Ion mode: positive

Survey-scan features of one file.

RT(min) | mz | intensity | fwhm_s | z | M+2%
1.93 | 314.046 | 4.9e3 | 2 | - | -
1.93 | 305.933 | 4.5e3 | 2 | - | -
1.93 | 476.033 | 4.0e3 | 2 | - | -
1.93 | 367.151 | 2.5e4 | 3 | 1 | -
1.93 | 357.249 | 1.3e4 | 3 | 1 | -
1.93 | 462.100 | 8.9e3 | 2 | - | -
1.93 | 315.054 | 4.0e3 | 2 | - | -
1.94 | 298.115 | 1.8e4 | 2 | - | -
1.94 | 306.054 | 8.9e3 | 2 | 2 | -
1.94 | 179.128 | 5.9e3 | 2 | 2 | -
1.94 | 440.088 | 4.2e3 | 3 | 2 | -
1.94 | 244.165 | 1.6e4 | 2 | 1 | -
1.96 | 401.213 | 1.4e4 | 2 | 1 | -
1.96 | 459.600 | 5.1e3 | 1 | 2 | -
1.96 | 231.904 | 3.7e3 | 2 | - | -
1.96 | 240.102 | 2.8e4 | 2 | - | -
1.96 | 412.248 | 1.1e4 | 1 | 2 | -
1.96 | 262.083 | 9.4e3 | 3 | - | -
1.96 | 423.238 | 5.2e3 | 1 | 2 | -
1.96 | 151.035 | 3.9e3 | 3 | - | -
1.97 | 342.165 | 2.6e4 | 2 | 1 | -
1.97 | 136.062 | 1.3e4 | 2 | - | -
1.97 | 262.087 | 9.2e3 | 2 | - | -
1.97 | 236.073 | 7.8e3 | 3 | - | -
1.97 | 176.558 | 3.7e3 | 3 | - | -
1.97 | 263.596 | 1.7e4 | 3 | 2 | -
1.97 | 865.314 | 5.1e3 | 3 | 1 | -
1.98 | 574.127 | 1.2e4 | 2 | 1 | -
1.98 | 177.955 | 7.2e3 | 27 | - | -
1.98 | 306.543 | 7.0e3 | 2 | - | -
1.98 | 305.086 | 2.9e4 | 2 | 1 | -
1.98 | 282.119 | 6.6e3 | 1 | - | -
1.98 | 328.139 | 5.1e3 | 3 | - | -
1.98 | 440.758 | 4.9e3 | 3 | 2 | -
1.98 | 590.122 | 4.7e3 | 2 | - | -
1.99 | 509.218 | 6.1e3 | 2 | - | -
1.99 | 257.979 | 5.1e3 | 3 | - | -
1.99 | 137.046 | 5.1e3 | 2 | - | -
1.99 | 328.694 | 4.5e3 | 2 | 2 | -
1.99 | 370.206 | 5.0e3 | 2 | 3 | -
2.00 | 79.019 | 5.0e3 | 24 | - | -
2.00 | 203.034 | 4.4e3 | 13 | - | -
2.00 | 368.143 | 9.0e3 | 2 | 1 | -
2.00 | 865.310 | 4.7e3 | 3 | - | -
2.01 | 128.019 | 1.5e4 | 10 | - | -
2.01 | 546.807 | 9.6e3 | 2 | 2 | -
2.01 | 231.910 | 4.2e3 | 4 | - | -
2.02 | 316.055 | 2.7e4 | 1 | 1 | -
2.02 | 88.952 | 2.6e4 | 2 | - | -
2.02 | 198.939 | 1.7e4 | 1 | - | -
2.02 | 188.920 | 1.4e4 | 2 | - | -
2.02 | 88.022 | 1.3e4 | 1 | - | -
2.02 | 273.955 | 1.2e4 | 25 | - | -
2.02 | 416.214 | 1.0e4 | 2 | - | -
2.02 | 231.907 | 9.9e3 | 16 | - | -
2.02 | 77.038 | 9.8e3 | 1 | - | -
2.02 | 151.035 | 8.7e3 | 37 | - | -
2.02 | 100.112 | 8.2e3 | 2 | - | -
2.02 | 221.090 | 7.0e3 | 3 | - | -
2.02 | 381.701 | 1.4e4 | 2 | 2 | -
2.02 | 374.880 | 5.5e3 | 2 | - | -
2.02 | 272.166 | 4.8e3 | 5 | - | -
2.02 | 176.555 | 4.6e3 | 46 | - | -
2.03 | 129.979 | 4.3e3 | 24 | - | -
2.04 | 427.225 | 1.3e4 | 3 | 2 | -
2.04 | 315.677 | 8.5e3 | 2 | - | -
2.04 | 326.145 | 8.1e3 | 2 | - | -
2.04 | 272.936 | 5.6e3 | 10 | - | -
2.04 | 329.673 | 4.5e3 | 3 | - | -
2.04 | 470.737 | 5.5e3 | 2 | - | -
2.05 | 703.262 | 5.0e3 | 8 | - | -
2.05 | 375.240 | 4.9e3 | 3 | 2 | -
2.05 | 390.188 | 4.7e3 | 2 | 1 | -
2.05 | 247.128 | 1.1e4 | 3 | - | -
2.05 | 290.945 | 6.2e3 | 131 | - | -
2.05 | 202.014 | 4.5e3 | 10 | - | -
2.06 | 273.058 | 1.9e4 | 3 | - | -
2.06 | 472.240 | 1.4e4 | 2 | - | -
2.06 | 137.046 | 1.1e4 | 2 | - | -
2.06 | 218.977 | 4.4e3 | 4 | - | -
2.06 | 311.125 | 1.9e4 | 2 | 1 | -
2.06 | 273.061 | 1.7e4 | 2 | - | -
2.06 | 201.122 | 3.9e3 | 3 | - | -
2.07 | 276.181 | 6.3e3 | 2 | - | -
2.07 | 167.549 | 3.9e3 | 14 | - | -
2.07 | 295.129 | 2.6e4 | 2 | 1 | -
2.07 | 257.979 | 5.8e3 | 3 | - | -
2.07 | 118.122 | 5.5e3 | 20 | - | -
2.08 | 160.987 | 1.2e4 | 133 | - | -
2.08 | 395.906 | 6.8e3 | 2 | 3 | -
2.08 | 279.096 | 6.8e3 | 2 | - | -
2.08 | 360.202 | 1.1e4 | 3 | 3 | -
2.08 | 156.041 | 7.7e3 | 17 | - | -
2.08 | 591.360 | 4.0e3 | 2 | 1 | 32
2.09 | 469.725 | 4.8e3 | 2 | - | -
2.09 | 154.991 | 5.7e3 | 59 | - | -
2.10 | 126.994 | 4.2e3 | 3 | - | -
2.11 | 242.100 | 2.4e4 | 2 | - | -
2.11 | 150.050 | 7.8e3 | 2 | 2 | -
2.11 | 129.538 | 7.7e3 | 2 | - | -
2.11 | 202.108 | 7.4e3 | 1 | - | -
2.11 | 276.075 | 5.8e3 | 2 | - | -
2.11 | 299.092 | 5.3e3 | 2 | - | -
2.11 | 481.241 | 5.2e3 | 2 | 2 | -
2.11 | 317.102 | 4.0e3 | 2 | - | -
2.11 | 195.122 | 4.0e3 | 2 | - | -
2.12 | 138.543 | 7.1e3 | 2 | - | -
2.13 | 236.070 | 6.7e3 | 4 | - | -
2.13 | 568.307 | 5.3e3 | 2 | - | -
2.13 | 334.112 | 3.1e4 | 2 | 1 | -
2.13 | 180.087 | 1.2e4 | 2 | - | -
2.13 | 350.088 | 4.8e3 | 2 | - | -
2.13 | 367.706 | 4.1e3 | 3 | 2 | -
2.14 | 252.074 | 1.9e4 | 2 | - | -
2.14 | 312.129 | 5.0e3 | 2 | - | -
2.15 | 464.571 | 1.5e4 | 2 | 1 | -
2.15 | 310.174 | 7.1e3 | 2 | - | -
2.15 | 465.244 | 4.8e3 | 2 | - | -
2.15 | 201.123 | 8.4e3 | 3 | - | -
2.15 | 406.200 | 4.1e3 | 2 | - | -
2.16 | 456.244 | 6.4e3 | 3 | 1 | -
2.17 | 330.166 | 6.9e3 | 2 | - | -
2.17 | 416.287 | 4.0e3 | 2 | - | -
2.17 | 431.533 | 3.8e3 | 2 | 3 | -
2.17 | 232.154 | 9.7e3 | 3 | - | -
2.18 | 478.767 | 4.0e3 | 3 | - | -
2.18 | 272.933 | 5.5e3 | 9 | - | -
2.19 | 126.990 | 5.2e3 | 29 | - | -
2.19 | 408.884 | 1.0e4 | 2 | 3 | -
2.19 | 202.014 | 4.4e3 | 108 | - | -
2.20 | 207.110 | 9.3e3 | 2 | - | -
2.20 | 543.620 | 7.4e3 | 2 | 3 | -
2.20 | 312.190 | 5.2e3 | 3 | - | -
2.20 | 389.238 | 6.3e3 | 2 | - | -
2.21 | 516.766 | 5.8e3 | 3 | - | -
2.21 | 361.172 | 4.9e3 | 3 | - | -
2.22 | 195.064 | 4.3e3 | 2 | - | -
2.22 | 446.260 | 1.1e4 | 2 | 1 | 8
2.22 | 316.145 | 9.8e3 | 1 | 2 | -
2.22 | 254.138 | 7.9e3 | 2 | - | -
2.22 | 482.761 | 7.8e3 | 2 | - | -
2.22 | 298.170 | 5.2e3 | 2 | - | -
2.22 | 173.083 | 4.2e3 | 2 | - | -
2.22 | 132.101 | 3.9e3 | 3 | - | -
2.23 | 228.100 | 1.7e4 | 2 | - | -
2.23 | 439.226 | 1.2e4 | 2 | - | -
2.23 | 593.328 | 1.0e4 | 2 | 1 | -
2.23 | 417.453 | 9.6e3 | 2 | - | -
2.23 | 213.160 | 5.1e3 | 3 | - | -
2.23 | 517.260 | 2.9e4 | 2 | 1 | -
2.23 | 384.185 | 2.0e4 | 2 | 2 | -
2.23 | 729.411 | 1.4e4 | 2 | 1 | 9
2.23 | 630.345 | 1.0e4 | 2 | 1 | -
2.23 | 554.300 | 7.5e3 | 2 | 3 | -
2.23 | 356.205 | 7.5e3 | 2 | 2 | -
2.23 | 518.261 | 6.1e3 | 2 | - | -
2.23 | 576.609 | 5.3e3 | 2 | 3 | -
2.23 | 344.179 | 4.5e3 | 3 | - | -
2.23 | 409.968 | 3.8e3 | 2 | - | -
2.23 | 409.720 | 3.8e3 | 2 | - | -
2.24 | 302.196 | 2.2e4 | 2 | - | -
2.24 | 472.757 | 1.0e4 | 2 | 2 | -
2.24 | 256.459 | 8.3e3 | 3 | - | -
2.24 | 585.286 | 6.6e3 | 3 | - | -
2.24 | 312.122 | 4.5e3 | 2 | 2 | -
2.24 | 218.977 | 4.4e3 | 9 | - | -
2.24 | 485.360 | 6.1e3 | 2 | - | -
2.24 | 606.314 | 5.6e3 | 2 | 1 | -
2.24 | 507.274 | 4.8e3 | 2 | - | -
2.24 | 507.073 | 3.9e3 | 2 | - | -
2.24 | 404.551 | 3.7e3 | 3 | - | -
2.25 | 70.013 | 5.7e3 | 84 | - | -
2.25 | 507.474 | 3.8e3 | 2 | - | -
2.26 | 185.023 | 6.9e3 | 41 | - | -
2.26 | 218.151 | 6.8e3 | 25 | - | -
2.26 | 206.048 | 6.1e3 | 2 | - | -
2.26 | 586.337 | 1.5e4 | 2 | 2 | -
2.26 | 480.264 | 8.9e3 | 3 | 2 | -
2.26 | 536.800 | 5.6e3 | 2 | - | -
2.26 | 303.162 | 4.2e3 | 2 | - | -
2.27 | 403.879 | 6.0e3 | 3 | - | -
2.27 | 229.155 | 1.6e4 | 2 | - | -
2.27 | 177.952 | 6.0e3 | 4 | - | -
2.27 | 318.175 | 5.1e3 | 2 | - | -
2.28 | 553.954 | 8.2e3 | 2 | 3 | -
2.28 | 476.756 | 6.6e3 | 2 | 2 | -
2.28 | 428.255 | 3.8e3 | 2 | - | -
2.28 | 523.684 | 2.1e4 | 2 | - | -
2.28 | 523.487 | 1.3e4 | 2 | 1 | -
2.28 | 654.346 | 8.3e3 | 2 | - | -
2.28 | 524.086 | 8.2e3 | 3 | - | -
2.28 | 654.098 | 6.0e3 | 2 | 2 | -
2.28 | 218.974 | 4.7e3 | 4 | - | -
2.29 | 500.923 | 2.0e4 | 3 | 3 | -
2.29 | 446.260 | 9.1e3 | 7 | - | -
2.29 | 513.579 | 4.6e3 | 2 | - | -
2.29 | 385.681 | 4.1e3 | 3 | - | -
2.29 | 680.351 | 3.8e3 | 2 | - | -
2.29 | 340.684 | 1.3e4 | 3 | 2 | -
2.29 | 262.136 | 5.9e3 | 2 | - | -
2.29 | 359.656 | 4.9e3 | 2 | 2 | -
2.29 | 531.268 | 4.1e3 | 3 | - | -
2.30 | 262.133 | 6.3e3 | 2 | - | -
2.30 | 239.966 | 5.3e3 | 28 | - | -
2.30 | 392.956 | 4.4e3 | 3 | - | -
2.30 | 588.814 | 3.9e3 | 3 | 2 | -
2.30 | 298.097 | 1.6e4 | 3 | - | -
2.30 | 546.097 | 1.0e4 | 2 | - | -
2.30 | 239.149 | 8.4e3 | 3 | - | -
2.30 | 682.619 | 6.4e3 | 2 | - | -
2.30 | 580.292 | 6.0e3 | 2 | 2 | -
2.30 | 136.062 | 5.6e3 | 5 | - | -
2.30 | 392.711 | 5.5e3 | 3 | 2 | -
2.30 | 231.907 | 4.8e3 | 3 | - | -
2.30 | 320.082 | 4.8e3 | 4 | - | -
2.30 | 330.203 | 4.4e3 | 3 | - | -
2.30 | 538.090 | 4.1e3 | 2 | - | -
2.30 | 682.369 | 3.9e3 | 2 | 2 | -
2.31 | 571.061 | 2.5e4 | 2 | - | -
2.31 | 570.808 | 1.7e4 | 2 | 2 | -
2.31 | 546.299 | 1.4e4 | 2 | - | -
2.31 | 546.499 | 1.1e4 | 2 | - | -
2.31 | 544.058 | 1.1e4 | 2 | 2 | -
2.31 | 760.738 | 9.7e3 | 2 | 3 | -
2.31 | 543.808 | 9.0e3 | 2 | - | -
2.31 | 580.547 | 7.9e3 | 2 | 2 | -
2.31 | 571.562 | 6.8e3 | 3 | - | -
2.31 | 375.188 | 5.0e3 | 3 | - | -
2.31 | 502.259 | 4.9e3 | 3 | - | -
2.31 | 236.999 | 4.4e3 | 10 | - | -
2.31 | 392.705 | 4.1e3 | 2 | 2 | -
2.31 | 464.636 | 4.1e3 | 2 | - | -
2.31 | 481.657 | 4.0e3 | 2 | - | -
2.31 | 537.892 | 3.7e3 | 3 | - | -
2.31 | 142.977 | 2.4e4 | 24 | - | -
2.31 | 502.605 | 5.0e3 | 2 | - | -
2.31 | 724.733 | 5.0e3 | 2 | 3 | -
2.31 | 481.458 | 4.8e3 | 2 | - | -
2.31 | 428.230 | 4.6e3 | 2 | - | -
2.31 | 641.830 | 4.1e3 | 2 | 2 | -
2.31 | 481.856 | 4.0e3 | 2 | - | -
2.31 | 601.813 | 4.0e3 | 2 | 2 | -
2.31 | 524.957 | 3.9e3 | 2 | - | -
2.32 | 551.562 | 1.6e4 | 2 | - | -
2.32 | 551.311 | 1.3e4 | 2 | 2 | -
2.32 | 734.739 | 8.0e3 | 2 | 3 | -
2.32 | 561.049 | 6.0e3 | 2 | - | -
2.32 | 560.799 | 5.6e3 | 1 | 2 | -
2.32 | 552.063 | 4.8e3 | 2 | - | -
2.32 | 393.971 | 4.5e3 | 2 | - | -
2.32 | 394.226 | 4.0e3 | 2 | - | -
2.32 | 591.353 | 4.4e3 | 2 | - | -
2.32 | 537.786 | 3.9e3 | 1 | - | -
2.33 | 348.177 | 1.5e4 | 2 | 1 | -
2.33 | 346.221 | 1.2e4 | 2 | - | -
2.33 | 217.080 | 4.3e3 | 2 | - | -
2.33 | 243.184 | 2.6e4 | 2 | 2 | -
2.33 | 229.155 | 1.1e4 | 4 | - | -
2.33 | 595.779 | 4.9e3 | 3 | 2 | -
2.33 | 304.199 | 4.8e3 | 7 | 2 | -
2.33 | 273.071 | 4.3e3 | 2 | - | -
2.33 | 249.062 | 4.2e3 | 3 | - | -
2.34 | 586.301 | 2.9e4 | 2 | 2 | -
2.34 | 130.065 | 2.3e4 | 2 | 1 | -
2.34 | 142.065 | 2.2e4 | 2 | - | -
2.34 | 586.045 | 1.8e4 | 2 | 2 | -
2.34 | 243.044 | 1.3e4 | 2 | - | -
2.34 | 306.040 | 1.1e4 | 2 | - | -
2.34 | 160.076 | 1.0e4 | 2 | - | -
2.34 | 622.827 | 9.6e3 | 3 | - | -
2.34 | 447.132 | 9.2e3 | 2 | 1 | -
2.34 | 781.386 | 7.9e3 | 3 | - | -
2.34 | 373.000 | 7.5e3 | 3 | - | -
2.34 | 91.054 | 6.0e3 | 2 | - | -
2.34 | 631.813 | 5.8e3 | 2 | 2 | -
2.34 | 469.241 | 5.5e3 | 2 | - | -
2.34 | 341.012 | 5.4e3 | 2 | - | -
2.34 | 505.654 | 5.3e3 | 3 | - | -
2.34 | 302.081 | 5.0e3 | 2 | - | -
2.34 | 505.456 | 4.7e3 | 2 | - | -
2.34 | 469.442 | 4.4e3 | 3 | - | -
2.34 | 595.531 | 3.8e3 | 2 | 2 | -
2.34 | 469.039 | 3.7e3 | 2 | - | -
2.34 | 586.296 | 2.8e4 | 2 | 2 | -
2.34 | 289.049 | 2.3e4 | 3 | - | -
2.34 | 622.074 | 2.2e4 | 2 | 2 | -
2.34 | 498.066 | 1.6e4 | 3 | - | -
2.34 | 497.866 | 1.3e4 | 3 | - | -
2.34 | 829.424 | 6.8e3 | 2 | - | -
2.34 | 498.462 | 6.3e3 | 1 | - | -
2.34 | 781.058 | 5.8e3 | 2 | 3 | -
2.34 | 631.564 | 5.2e3 | 2 | 2 | -
2.34 | 829.101 | 5.0e3 | 2 | - | -
2.34 | 442.996 | 4.7e3 | 2 | 2 | -
2.34 | 590.657 | 4.6e3 | 1 | - | -
2.34 | 829.760 | 4.2e3 | 3 | - | -
2.34 | 443.241 | 4.1e3 | 3 | - | -
2.34 | 587.044 | 4.0e3 | 3 | - | -
2.35 | 261.143 | 2.2e4 | 2 | - | -
2.35 | 622.583 | 1.9e4 | 2 | - | -
2.35 | 590.315 | 7.4e3 | 3 | - | -
2.35 | 621.855 | 6.0e3 | 2 | - | -
2.35 | 442.988 | 3.8e3 | 3 | 2 | -
2.35 | 414.907 | 2.9e4 | 2 | 3 | -
2.35 | 416.250 | 1.2e4 | 2 | 2 | -
2.35 | 654.089 | 4.0e3 | 2 | 2 | -
2.35 | 376.174 | 3.8e3 | 4 | - | -
2.36 | 325.519 | 7.5e3 | 3 | - | -
2.36 | 654.342 | 5.2e3 | 2 | 2 | -
2.36 | 639.835 | 5.1e3 | 3 | 2 | -
2.36 | 523.677 | 5.1e3 | 2 | - | -
2.36 | 487.771 | 5.0e3 | 2 | - | -
2.36 | 366.189 | 4.1e3 | 3 | 3 | -
2.36 | 566.891 | 3.8e3 | 2 | - | -
2.37 | 640.084 | 6.6e3 | 3 | - | -
2.37 | 512.274 | 4.4e3 | 2 | - | -
2.37 | 531.181 | 6.3e3 | 2 | - | -
2.37 | 405.600 | 5.9e3 | 2 | 2 | -
2.37 | 378.641 | 5.7e3 | 2 | - | -
2.37 | 367.655 | 4.7e3 | 2 | 2 | -
2.38 | 441.331 | 1.1e4 | 2 | - | -
2.38 | 229.152 | 5.7e3 | 3 | - | -
2.38 | 475.255 | 1.1e4 | 2 | 2 | -
2.38 | 633.334 | 8.1e3 | 2 | 3 | -
2.38 | 577.261 | 7.8e3 | 2 | 1 | -
2.38 | 557.786 | 7.5e3 | 2 | 2 | -
2.38 | 279.092 | 6.9e3 | 6 | - | -
2.38 | 548.527 | 6.6e3 | 3 | - | -
2.38 | 548.274 | 5.6e3 | 3 | 2 | -
2.38 | 218.974 | 4.5e3 | 2 | - | -
2.38 | 731.032 | 3.9e3 | 2 | - | -
2.39 | 718.047 | 1.7e4 | 2 | 3 | -
2.39 | 281.113 | 1.6e4 | 3 | - | -
2.39 | 475.506 | 1.2e4 | 3 | - | -
2.39 | 379.632 | 9.0e3 | 2 | 2 | -
2.39 | 114.091 | 7.6e3 | 2 | - | -
2.39 | 548.520 | 6.7e3 | 3 | - | -
2.39 | 658.837 | 5.9e3 | 6 | 2 | -
2.39 | 558.033 | 5.5e3 | 3 | - | -
2.39 | 521.270 | 4.7e3 | 3 | 2 | -
2.39 | 548.769 | 4.4e3 | 3 | - | -
2.39 | 709.700 | 4.3e3 | 3 | 3 | -
2.39 | 484.993 | 3.9e3 | 3 | - | -
2.39 | 682.037 | 1.6e4 | 1 | 3 | -
2.39 | 532.532 | 1.0e4 | 2 | 2 | -
2.39 | 534.291 | 7.6e3 | 2 | 3 | -
2.39 | 332.181 | 6.1e3 | 3 | - | -
2.39 | 400.971 | 5.2e3 | 2 | 2 | -
2.39 | 521.520 | 4.6e3 | 2 | - | -
2.39 | 401.217 | 4.5e3 | 2 | - | -
2.40 | 532.779 | 1.3e4 | 2 | - | -
2.40 | 139.018 | 8.2e3 | 132 | - | -
2.40 | 169.046 | 4.1e3 | 122 | - | -
2.40 | 692.044 | 2.0e4 | 2 | 3 | -
2.40 | 529.026 | 6.1e3 | 2 | - | -
2.40 | 573.302 | 4.4e3 | 2 | - | -
2.40 | 129.979 | 4.2e3 | 235 | - | -
2.41 | 479.835 | 6.1e3 | 3 | - | -
2.41 | 564.791 | 4.9e3 | 2 | - | -
2.41 | 236.070 | 4.7e3 | 5 | - | -
2.41 | 480.232 | 4.3e3 | 3 | - | -
2.41 | 529.272 | 4.1e3 | 2 | - | -
2.41 | 590.053 | 3.0e4 | 2 | 2 | -
2.41 | 590.807 | 1.0e4 | 3 | - | -
2.41 | 599.787 | 8.6e3 | 2 | - | -
2.41 | 599.538 | 8.1e3 | 2 | 2 | -
2.41 | 786.398 | 7.5e3 | 2 | 3 | -
2.41 | 480.032 | 6.3e3 | 3 | - | -
2.41 | 438.255 | 3.9e3 | 3 | - | -
2.42 | 262.146 | 9.7e3 | 2 | - | -
2.42 | 132.102 | 8.0e3 | 2 | - | -
2.42 | 437.570 | 6.7e3 | 2 | 3 | -
2.42 | 622.070 | 4.2e3 | 3 | 2 | -
2.42 | 299.093 | 3.8e3 | 2 | - | -
2.42 | 390.188 | 7.1e3 | 2 | - | -
2.42 | 269.160 | 5.2e3 | 2 | - | -
2.42 | 676.334 | 4.6e3 | 2 | - | -
2.42 | 655.850 | 4.4e3 | 2 | 2 | -
2.43 | 487.258 | 1.1e4 | 3 | 2 | -
2.43 | 378.631 | 1.0e4 | 2 | 2 | -
2.43 | 718.305 | 9.9e3 | 2 | - | -
2.43 | 547.623 | 6.4e3 | 2 | 3 | -
2.43 | 622.316 | 6.3e3 | 4 | - | -
2.43 | 244.117 | 5.1e3 | 3 | - | -
2.43 | 558.287 | 5.0e3 | 2 | 2 | -
2.43 | 352.152 | 4.7e3 | 2 | - | -
2.43 | 487.510 | 1.2e4 | 2 | - | -
2.43 | 608.061 | 7.4e3 | 2 | - | -
2.43 | 429.721 | 6.0e3 | 2 | - | -
2.43 | 607.812 | 5.5e3 | 2 | 1 | -
2.43 | 429.469 | 4.6e3 | 3 | - | -
2.44 | 572.291 | 7.2e3 | 2 | 3 | -
2.44 | 505.278 | 5.2e3 | 2 | 3 | -
2.44 | 236.073 | 4.7e3 | 10 | - | -
2.45 | 155.155 | 1.2e4 | 2 | - | -
2.45 | 118.123 | 5.7e3 | 5 | - | -
2.45 | 316.210 | 8.7e3 | 2 | 1 | -
2.47 | 434.876 | 8.9e3 | 2 | 3 | -
2.47 | 177.954 | 6.5e3 | 14 | - | -
2.47 | 547.951 | 5.9e3 | 2 | 3 | -
